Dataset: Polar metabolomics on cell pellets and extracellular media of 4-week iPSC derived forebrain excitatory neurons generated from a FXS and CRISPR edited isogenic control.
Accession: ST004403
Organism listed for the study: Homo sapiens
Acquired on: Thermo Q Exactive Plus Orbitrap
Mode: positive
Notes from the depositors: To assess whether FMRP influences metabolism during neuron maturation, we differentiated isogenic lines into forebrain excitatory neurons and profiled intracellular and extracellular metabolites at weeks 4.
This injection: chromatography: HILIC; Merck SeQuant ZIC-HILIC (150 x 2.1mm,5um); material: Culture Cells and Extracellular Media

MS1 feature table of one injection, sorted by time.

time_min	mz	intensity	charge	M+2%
7.02	148.043	9.5e4	-	-
7.02	153.077	8.3e4	-	-
7.02	150.066	8.1e4	-	-
7.02	134.118	7.8e4	-	-
7.02	126.128	7.1e4	-	-
7.02	184.133	6.3e4	-	-
7.02	128.090	6.2e4	-	-
7.02	166.046	6.1e4	-	-
7.02	91.095	5.0e4	-	-
7.04	102.092	4.1e5	-	-
7.04	163.110	4.1e5	-	-
7.04	284.059	2.5e5	-	-
7.04	89.108	2.4e5	-	-
7.04	146.165	2.3e5	-	-
7.04	124.041	1.4e5	-	-
7.04	138.091	7.1e4	-	-
7.04	236.073	6.7e4	-	-
7.04	198.128	6.4e4	-	-
7.04	85.029	5.9e4	-	-
7.04	128.144	5.8e4	-	-
7.04	239.128	5.3e4	-	-
7.04	112.059	5.0e4	-	-
7.07	102.128	4.1e5	-	-
7.07	261.088	2.0e5	-	-
7.07	103.039	1.7e5	-	-
7.07	235.080	1.0e5	-	-
7.07	156.991	9.7e4	-	-
7.07	148.116	6.7e4	-	-
7.07	142.098	5.9e4	-	-
7.07	178.036	5.8e4	-	-
7.07	113.060	5.7e4	-	-
7.07	155.107	5.0e4	-	-
7.07	252.049	4.7e4	-	-
7.07	82.014	4.3e4	-	-
7.07	142.142	3.7e4	-	-
7.09	144.066	2.4e5	-	-
7.09	146.980	1.9e5	-	-
7.09	122.007	1.2e5	-	-
7.09	162.049	1.0e5	-	-
7.09	260.072	1.0e5	-	-
7.09	180.045	9.1e4	-	-
7.09	160.035	7.1e4	-	-
7.09	368.425	7.1e4	-	-
7.09	154.990	6.4e4	-	-
7.12	139.018	4.8e5	-	-
7.12	144.928	2.5e5	-	-
7.12	101.108	2.1e5	-	-
7.12	120.973	9.1e4	-	-
7.12	186.944	8.6e4	-	-
7.12	141.051	6.9e4	-	-
7.12	221.074	5.8e4	-	-
7.12	180.113	5.7e4	-	-
7.12	133.076	5.6e4	-	-
7.12	417.377	5.2e4	-	-
7.14	708.511	9.6e4	-	-
7.14	115.070	4.9e4	-	-
7.14	284.961	4.4e4	-	-
7.14	218.104	3.9e4	-	-
7.16	188.035	1.9e5	-	-
7.16	97.992	1.3e5	-	-
7.16	339.264	9.8e4	-	-
7.16	340.259	6.9e4	-	-
7.16	129.139	6.5e4	-	-
7.16	180.138	3.6e4	-	-
7.19	80.948	3.1e5	-	-
7.19	284.197	1.6e5	-	-
7.19	428.276	1.5e5	-	-
7.19	320.036	7.3e4	-	-
7.19	94.046	6.8e4	-	-
7.19	240.142	5.8e4	-	-
7.19	147.022	5.4e4	-	-
7.19	284.331	4.7e4	-	-
7.19	110.097	4.5e4	-	-
7.19	170.129	4.1e4	-	-
7.19	211.200	3.9e4	-	-
7.21	149.027	1.6e5	-	-
7.21	210.017	1.5e5	-	-
7.21	96.056	4.9e4	-	-
7.24	292.036	1.2e5	-	-
7.24	228.123	5.3e4	-	-
7.24	126.896	5.2e4	-	-
7.24	200.962	5.2e4	-	-
7.24	124.898	4.7e4	-	-
7.24	286.238	3.7e4	-	-
7.26	277.083	1.0e5	-	-
7.26	257.153	7.3e4	-	-
7.26	268.177	5.1e4	-	-
7.26	286.310	5.1e4	-	-
7.26	349.994	4.3e4	-	-
7.26	216.123	4.2e4	-	-
7.26	208.170	4.2e4	-	-
7.28	212.105	1.2e5	-	-
7.28	104.037	3.9e4	-	-
7.31	284.164	1.5e5	-	-
7.31	212.084	1.5e5	-	-
7.31	150.059	8.0e4	-	-
7.31	159.100	5.1e4	-	-
7.31	142.948	3.8e4	-	-
7.33	402.148	2.3e5	-	-
7.33	213.094	1.2e5	-	-
7.33	484.140	5.6e4	-	-
7.36	276.108	3.4e5	-	-
7.36	260.124	3.2e5	-	-
7.36	362.156	2.3e5	-	-
7.36	248.113	1.0e5	-	-
7.36	200.008	8.7e4	-	-
7.36	196.007	7.4e4	-	-
7.36	150.092	5.4e4	-	-
7.36	152.983	4.9e4	-	-
7.36	158.981	4.7e4	-	-
7.36	215.897	3.9e4	-	-
7.36	292.785	3.0e4	-	-
7.38	287.044	8.4e4	-	-
7.38	442.060	6.8e4	-	-
7.38	116.068	6.2e4	-	-
7.38	258.097	5.4e4	-	-
7.38	152.107	4.8e4	-	-
7.38	136.112	4.8e4	-	-
7.40	713.067	4.5e5	-	-
7.40	711.070	3.5e5	-	-
7.40	715.064	3.4e5	-	-
7.40	338.050	2.4e5	-	-
7.40	340.047	2.3e5	-	-
7.40	198.011	2.2e5	-	-
7.40	446.054	2.0e5	-	-
7.40	717.061	1.9e5	-	-
7.40	499.057	1.8e5	-	-
7.40	709.073	1.7e5	-	-
7.40	444.057	1.6e5	-	-
7.40	448.051	1.4e5	-	-
7.40	497.060	1.3e5	-	-
7.40	501.054	1.3e5	-	-
7.40	336.053	1.3e5	-	-
7.40	179.041	1.2e5	-	-
7.40	285.047	1.2e5	-	-
7.40	177.044	1.2e5	-	-
7.40	391.053	9.9e4	-	-
7.40	194.010	9.8e4	-	-
7.40	393.050	9.7e4	-	-
7.40	342.044	9.1e4	-	-
7.40	283.050	6.9e4	-	-
7.40	503.051	6.1e4	-	-
7.40	450.048	6.0e4	-	-
7.40	83.050	5.4e4	-	-
7.40	230.102	5.3e4	-	-
7.40	495.063	4.8e4	-	-
7.40	188.093	4.6e4	-	-
7.40	189.123	4.3e4	-	-
7.40	663.453	3.1e4	-	-
7.43	264.108	2.0e5	-	-
7.43	156.984	1.3e5	-	-
7.43	304.087	1.3e5	-	-
7.43	183.087	9.6e4	-	-
7.43	287.060	8.3e4	-	-
7.43	184.030	7.7e4	-	-
7.43	129.055	6.7e4	-	-
7.43	141.007	6.1e4	-	-
7.43	165.077	5.9e4	-	-
7.43	147.065	5.4e4	-	-
7.43	127.062	5.3e4	-	-
7.43	389.345	3.7e4	-	-
7.43	188.107	3.4e4	-	-
7.43	118.082	3.4e4	-	-
7.45	282.118	4.8e5	-	-
7.45	381.129	1.5e5	-	-
7.45	212.085	1.4e5	-	-
7.45	403.132	1.1e5	-	-
7.45	275.853	6.6e4	-	-
7.45	113.046	5.6e4	-	-
7.45	204.088	5.0e4	-	-
7.45	217.894	4.5e4	-	-
7.45	105.074	4.1e4	-	-
7.45	211.108	3.8e4	-	-
7.45	215.103	3.8e4	-	-
7.45	89.060	3.2e4	-	-
7.48	284.164	1.5e5	-	-
7.48	198.965	7.3e4	-	-
7.48	309.042	7.1e4	-	-
7.48	388.181	6.4e4	-	-
7.48	332.118	6.2e4	-	-
7.48	268.104	5.8e4	-	-
7.48	164.930	4.3e4	-	-
7.48	133.101	4.1e4	-	-
7.48	185.184	3.9e4	-	-
7.48	135.092	3.4e4	-	-
7.50	267.174	4.6e5	1	-
7.50	182.033	1.6e5	-	-
7.50	300.988	1.0e5	-	-
7.50	298.991	1.0e5	-	-
7.50	470.144	7.6e4	-	-
7.50	241.032	7.4e4	-	-
7.50	419.097	6.6e4	-	-
7.50	284.134	5.0e4	-	-
7.50	103.055	4.8e4	-	-
7.50	234.149	4.3e4	-	-
7.50	186.222	3.0e4	-	-
7.52	80.948	4.6e5	-	-
7.52	82.946	1.7e5	-	-
7.52	292.036	1.0e5	-	-
7.52	96.922	9.6e4	-	-
7.52	121.975	8.5e4	-	-
7.52	116.075	6.2e4	-	-
7.52	257.153	4.6e4	-	-
7.52	143.118	4.5e4	-	-
7.55	122.097	6.6e4	-	-
7.55	163.112	6.1e4	-	-
7.55	124.044	5.0e4	-	-
7.57	347.094	2.4e5	-	-
7.57	284.197	1.9e5	-	-
7.57	247.140	1.8e5	-	-
7.57	212.212	1.2e5	-	-
7.57	239.149	9.5e4	-	-
7.57	339.264	9.5e4	-	-
7.57	180.045	6.1e4	-	-
7.57	165.068	5.6e4	-	-
7.57	81.070	5.1e4	-	-
7.57	160.116	3.7e4	-	-
7.57	120.102	3.6e4	-	-
7.60	165.051	2.4e5	-	-
7.60	128.954	1.4e5	-	-
7.60	105.045	1.1e5	-	-
7.60	150.103	8.7e4	-	-
7.60	369.076	7.3e4	-	-
7.60	141.077	4.7e4	-	-
7.60	262.077	4.7e4	-	-
7.62	199.057	1.3e5	-	-
7.62	221.988	1.0e5	-	-
7.62	405.200	6.2e4	-	-
7.62	406.985	6.0e4	-	-
7.62	183.113	4.7e4	-	-
7.64	383.116	1.0e5	-	-
7.64	441.157	1.0e5	-	-
7.64	162.076	9.0e4	-	-
7.64	280.169	8.8e4	-	-
7.64	279.093	7.9e4	-	-
7.64	83.086	6.5e4	-	-
7.64	181.097	5.8e4	-	-
7.64	184.133	5.4e4	-	-
7.67	240.096	5.5e5	-	-
7.67	424.115	3.6e5	-	-
7.67	285.124	1.5e5	-	-
7.67	304.100	1.5e5	-	-
7.67	440.092	1.3e5	-	-
7.67	159.077	9.6e4	-	-
7.67	202.108	7.4e4	-	-
7.67	200.165	7.3e4	-	-
7.67	99.067	6.5e4	-	-
7.67	124.076	6.1e4	-	-
7.67	191.093	5.9e4	-	-
7.69	244.079	4.2e5	-	-
7.69	390.105	3.4e5	-	-
7.69	385.003	3.2e5	-	-
7.69	198.043	3.2e5	-	-
7.69	193.095	2.7e5	-	-
7.69	407.076	1.9e5	-	-
7.69	274.071	1.7e5	-	-
7.69	261.121	1.5e5	-	-
7.69	307.026	1.5e5	-	-
7.69	140.038	1.4e5	-	-
7.69	521.179	1.2e5	-	-
7.69	277.062	1.1e5	-	-
7.69	353.122	1.1e5	-	-
7.69	178.098	9.1e4	-	-
7.69	446.110	9.0e4	-	-
7.69	281.030	8.7e4	-	-
7.69	115.051	8.3e4	-	-
7.69	457.133	8.1e4	-	-
7.69	263.082	8.0e4	-	-
7.69	198.113	6.9e4	-	-
7.69	256.069	6.1e4	-	-
7.69	185.165	5.9e4	-	-
7.69	103.123	5.3e4	-	-
7.71	261.088	5.3e5	-	-
7.71	194.085	3.2e5	-	-
7.71	396.129	2.3e5	-	-
7.71	224.112	2.2e5	-	-
7.71	299.053	2.2e5	-	-
7.71	103.087	1.7e5	-	-
7.71	258.094	1.6e5	-	-
7.71	212.106	1.5e5	-	-
7.71	261.094	1.4e5	-	-
7.71	436.083	1.2e5	-	-
7.71	413.083	1.1e5	-	-
7.71	160.097	1.0e5	-	-
7.71	154.086	9.8e4	-	-
7.71	543.161	8.8e4	-	-
7.71	77.071	8.0e4	-	-
7.71	101.035	4.9e4	-	-
7.71	183.161	4.7e4	-	-
7.74	330.097	5.0e5	-	-
7.74	124.079	4.4e5	-	-
7.74	341.174	4.2e5	1	-
7.74	143.082	4.2e5	-	-
7.74	235.072	4.2e5	-	-
7.74	230.045	4.1e5	-	-
7.74	260.072	3.7e5	-	-
7.74	142.048	3.7e5	-	-
7.74	402.133	3.4e5	-	-
7.74	308.115	2.9e5	-	-
7.74	213.091	2.7e5	-	-
7.74	233.036	2.3e5	-	-
7.74	217.067	2.1e5	-	-
7.74	214.012	1.9e5	-	-
7.74	190.108	1.9e5	-	-
7.74	173.041	1.9e5	-	-
7.74	314.138	1.8e5	-	-
7.74	329.100	1.7e5	-	-
7.74	251.017	1.7e5	-	-
7.74	142.134	1.7e5	-	-
7.74	251.054	1.4e5	-	-
7.74	103.053	1.3e5	-	-
7.74	317.025	1.2e5	-	-
7.74	414.101	1.2e5	-	-
7.74	206.991	1.2e5	-	-
7.74	196.040	1.1e5	-	-
7.74	215.094	1.1e5	-	-
7.74	74.056	9.0e4	-	-
7.74	228.196	7.7e4	-	-
7.74	142.061	7.5e4	-	-
7.74	187.108	6.9e4	-	-
7.74	177.113	6.7e4	-	-
7.74	101.060	6.6e4	-	-
7.74	165.114	5.5e4	-	-
7.76	283.075	3.4e5	-	-
7.76	93.045	2.8e5	-	-
7.76	180.062	1.8e5	-	-
7.76	75.058	1.6e5	-	-
7.76	141.102	1.5e5	-	-
7.76	85.029	1.5e5	-	-
7.76	165.033	1.3e5	-	-
7.76	375.117	1.3e5	-	-
7.76	469.079	9.3e4	-	-
7.76	76.040	8.3e4	-	-
7.76	233.044	7.8e4	-	-
7.76	365.207	6.5e4	-	-
7.79	120.058	2.4e5	-	-
7.79	414.133	2.4e5	-	-
7.79	275.103	1.7e5	-	-
7.79	156.102	1.5e5	-	-
7.79	381.079	1.1e5	-	-
7.79	126.128	8.8e4	-	-
7.79	171.145	8.6e4	-	-
7.79	124.044	8.3e4	-	-
7.79	153.066	7.8e4	-	-
7.79	158.093	6.6e4	-	-
7.79	174.113	6.4e4	-	-
7.81	305.070	4.2e5	-	-
7.81	82.053	3.2e5	-	-
7.81	392.151	2.8e5	-	-
7.81	252.144	2.4e5	-	-
7.81	455.186	2.2e5	-	-
7.81	180.003	1.8e5	-	-
7.81	167.090	1.4e5	-	-
7.81	445.165	1.3e5	-	-
7.81	124.041	1.2e5	-	-
7.81	176.029	1.1e5	-	-
7.81	154.047	1.1e5	-	-
7.81	137.065	1.0e5	-	-
7.81	108.081	9.1e4	-	-
7.81	148.116	8.5e4	-	-
7.81	161.096	8.2e4	-	-
7.81	125.091	6.5e4	-	-
7.81	134.081	6.2e4	-	-
7.83	81.045	4.7e5	-	-
7.83	156.087	3.9e5	-	-
7.83	123.067	1.9e5	-	-
7.83	270.094	1.5e5	-	-
7.83	110.064	1.5e5	-	-
7.83	287.028	1.5e5	-	-
7.83	292.103	1.3e5	-	-
7.83	164.093	1.1e5	-	-
7.83	460.126	9.2e4	-	-
7.83	176.093	9.1e4	-	-
7.83	170.096	8.7e4	-	-
7.83	110.034	6.8e4	-	-
7.86	111.069	5.6e5	-	-
7.86	367.164	3.1e5	-	-
7.86	166.098	1.9e5	-	-
7.86	353.036	1.6e5	-	-
7.86	341.081	1.6e5	-	-
7.86	179.093	1.4e5	-	-
7.86	123.092	1.2e5	-	-
7.86	186.124	1.0e5	-	-
7.88	122.072	5.6e5	-	-
7.88	107.061	3.2e5	-	-
7.88	377.185	2.5e5	-	-
7.88	200.067	2.3e5	-	-
7.88	139.050	1.9e5	-	-
7.88	148.087	1.7e5	-	-
7.88	319.086	1.6e5	-	-
7.88	331.054	1.4e5	-	-
7.88	105.045	1.2e5	-	-
7.88	121.076	8.5e4	-	-
7.88	154.990	8.5e4	-	-
7.88	289.024	8.2e4	-	-
7.88	450.144	8.2e4	-	-
7.90	258.110	4.4e5	-	-
7.90	368.063	4.1e5	-	-
7.90	280.092	2.7e5	-	-
7.90	377.092	2.6e5	-	-
